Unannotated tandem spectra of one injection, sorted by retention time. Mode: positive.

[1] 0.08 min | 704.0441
645.0166 24
644.0084 100
602.0144 10
540.0115 4

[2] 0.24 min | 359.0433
359.0426 69
315.0547 9
301.0389 35
269.0485 100
257.0495 18
255.0325 23
204.0242 24
199.9906 32
146.0182 15
132.0030 25

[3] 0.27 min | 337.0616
337.0608 100
279.0578 71
261.0443 15
204.0244 68
203.0763 29
178.0085 20
175.0453 27
146.0186 35
138.0528 17
132.0034 58

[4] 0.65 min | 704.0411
685.9803 5
646.0187 6
645.0137 22
644.0088 100
602.0194 11

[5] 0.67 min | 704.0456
685.9796 5
645.0124 18
644.0093 100
602.0236 12

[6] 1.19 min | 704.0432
685.9833 4
645.0132 15
644.0111 100
602.0198 11

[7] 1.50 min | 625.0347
623.0323 19
622.0289 100
558.0165 4
540.0059 11
477.9898 4
475.9940 2
455.9864 2
393.9723 2

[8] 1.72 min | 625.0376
623.0323 18
622.0289 100
558.0166 4
540.0057 12
477.9885 4
475.9931 3
455.9888 2
393.9714 3

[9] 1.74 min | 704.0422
646.0228 5
645.0120 10
644.0132 100
602.0196 8

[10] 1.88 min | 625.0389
623.0315 18
622.0284 100
558.0174 3
540.0056 11
477.9887 4
475.9950 2
455.9879 2

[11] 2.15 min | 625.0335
623.0319 17
622.0286 100
558.0166 3
540.0069 11
477.9889 4
475.9955 3
393.9721 2

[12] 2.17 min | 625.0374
623.0311 17
622.0286 100
558.0164 4
540.0063 11
477.9902 5
475.9935 2
455.9886 3
393.9711 3

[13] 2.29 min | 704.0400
685.9726 4
645.0114 21
644.0106 100
603.0224 4
602.0265 10

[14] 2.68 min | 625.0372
623.0318 17
622.0290 100
558.0154 4
540.0063 11
477.9896 4
475.9952 2
455.9885 2
393.9701 2

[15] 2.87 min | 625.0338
623.0314 19
622.0289 100
558.0180 3
540.0070 11
477.9897 4
475.9940 2
393.9706 2

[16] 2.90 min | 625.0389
623.0310 17
622.0286 100
558.0173 4
540.0063 11
477.9908 4
475.9938 2
455.9877 2
393.9714 2

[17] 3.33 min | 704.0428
645.0060 13
644.0109 100
602.0150 8

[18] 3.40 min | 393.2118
393.2105 100
258.4710 4

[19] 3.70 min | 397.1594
397.1593 100
362.1864 3
361.1841 6

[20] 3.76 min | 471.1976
471.1966 100
436.2206 3
435.2227 10
183.0972 3
156.0770 2

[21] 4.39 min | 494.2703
494.2714 100
492.2892 9
491.2603 5
491.1591 25

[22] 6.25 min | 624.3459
622.0284 100
558.0181 4
540.0066 13
477.9898 4
475.9941 3
455.9887 2
393.9719 3

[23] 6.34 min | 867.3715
455.1649 11
454.1689 24
453.1687 100
437.1935 9
249.1845 5

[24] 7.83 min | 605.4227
605.4233 100
262.9207 6
200.9518 6

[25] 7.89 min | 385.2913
385.2929 100
325.3311 3
324.3257 11
297.2747 4

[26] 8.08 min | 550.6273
550.6298 100
548.0571 8
425.2844 8
173.0770 5

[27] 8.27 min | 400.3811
400.3784 5
312.2985 19
311.2945 100
164.9270 3
115.9615 3
83.0858 2

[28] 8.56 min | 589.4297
589.4276 100
587.5469 28
558.0177 6
343.2201 3
216.9265 4
200.9525 3

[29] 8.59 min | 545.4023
545.4017 100
216.9211 3
203.1084 3
128.9529 3

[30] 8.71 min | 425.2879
425.3538 4
425.2894 100

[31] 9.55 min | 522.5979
522.5980 100
298.3452 2

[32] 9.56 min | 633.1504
633.1499 100
357.0660 3
356.0670 2
355.0708 2
301.0650 1
299.0689 2
287.0086 1
225.0533 1
223.0666 2
73.0460 1

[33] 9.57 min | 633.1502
633.1492 100
361.0244 2
357.0666 4
356.0719 2
355.0713 2
300.0632 1
299.0653 1
227.0446 2
226.0423 1
223.0609 2

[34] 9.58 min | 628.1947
625.0391 19
356.0711 40
355.0700 100
300.0636 19
299.0612 35
285.0110 42
281.0477 23
225.0451 20
223.0649 52
73.0466 23

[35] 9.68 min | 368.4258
368.4267 100
324.3268 5
203.1367 5
184.8907 11
80.9505 7

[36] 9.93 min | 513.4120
513.4116 100
511.4184 6
511.3136 7
256.2632 6
242.8468 6
185.8882 6
184.8891 12
178.9865 5

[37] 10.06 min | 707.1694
707.1688 100
431.0898 2
361.0224 2
360.0269 2
357.0677 4
356.0690 2
355.0704 4
301.0604 2
285.0107 2
223.0663 2

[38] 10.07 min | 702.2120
429.0894 18
371.1018 20
360.0285 15
359.0304 30
356.0713 36
355.0700 100
341.0164 14
299.0616 32
285.0121 26
223.0640 40

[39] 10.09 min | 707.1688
707.1689 100
705.5945 2
705.4911 3
358.0708 2
357.0696 5
356.0658 2
355.0745 2
300.0594 3
287.0062 3
184.8916 2

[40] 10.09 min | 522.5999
522.5980 100
520.5686 2
270.3129 4
242.8460 2
237.1110 2
190.9026 2
184.8865 2
137.0562 2

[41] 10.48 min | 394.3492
394.3473 100
323.2594 6
322.2596 7
184.8888 4
134.0964 11
109.0772 3
107.9659 4

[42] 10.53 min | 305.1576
305.1565 100
303.1397 15
234.8967 4
80.9481 12

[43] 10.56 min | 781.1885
781.1874 100
431.0884 3
357.0675 6
356.0736 5
355.0705 6
301.0569 3
300.0620 2
299.0622 4
281.0521 3
223.0648 3

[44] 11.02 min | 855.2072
855.2053 100
373.0985 9
371.0985 12
361.0258 9
359.0312 10
357.0681 22
356.0720 20
355.0697 31
299.0626 15
223.0634 9

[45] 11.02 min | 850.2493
429.0874 24
371.1001 30
359.0287 23
357.0664 15
356.0705 29
355.0705 100
341.0179 13
299.0618 25
285.0108 17
223.0644 21

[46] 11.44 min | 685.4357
685.4348 100
683.4302 9
683.3676 6
311.1789 6
311.1499 6
309.1726 11
307.1166 7
267.1229 6
209.0791 12
181.0843 9

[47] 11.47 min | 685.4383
685.4357 100
683.6284 5
683.4312 6
295.1486 8
223.0989 5
197.0779 6
193.0827 6
123.0414 10

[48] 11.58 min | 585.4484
585.4492 100
583.3862 10
583.3243 4
558.0269 4
529.3840 4
237.1096 3
223.0949 3
209.0791 3
123.0407 7
80.9478 4

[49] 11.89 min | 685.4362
685.4360 100

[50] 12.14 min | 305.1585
305.1572 100
303.1406 7
247.1298 4
167.9935 12
80.9472 13

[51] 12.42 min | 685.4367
685.4359 100
683.4189 5
329.1577 2
323.1453 3
295.1542 2
277.1433 3
237.1121 4
226.9518 3
216.9270 4
123.0410 4

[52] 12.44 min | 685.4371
685.4349 100
683.6236 7
683.5480 3
683.4412 4
267.1265 5
226.9506 2
209.0762 2
205.0415 2
158.9631 3
123.0427 4

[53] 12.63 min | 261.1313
261.1308 100
259.1212 5
165.0919 2
164.1073 4
161.0995 4
143.0846 2

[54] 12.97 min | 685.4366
685.4366 100
683.5780 3
683.4326 10
683.3339 3
243.9384 4
237.1137 3
226.9515 8
184.8881 3
158.9622 4
137.0558 4

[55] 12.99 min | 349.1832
349.1818 100
347.1649 15
293.1346 5
291.1523 3
237.1053 3
235.0911 3
209.0781 3
193.0841 3

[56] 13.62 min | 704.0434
685.9653 5
645.0135 20
644.0096 100
602.0251 12

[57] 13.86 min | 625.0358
623.0322 18
622.0291 100
558.0175 4
540.0063 11
477.9901 4
475.9939 2
455.9875 2
393.9709 2

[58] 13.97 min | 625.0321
623.0316 19
622.0287 100
558.0172 4
540.0065 12
477.9901 5
475.9935 2
393.9705 2

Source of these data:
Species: Homo sapiens
Instrument: maXis
Preparation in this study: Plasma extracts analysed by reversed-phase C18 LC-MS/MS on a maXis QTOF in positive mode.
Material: blood plasma
Method: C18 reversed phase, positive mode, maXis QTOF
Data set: ONR - Human-Plasma - QTOF
Repository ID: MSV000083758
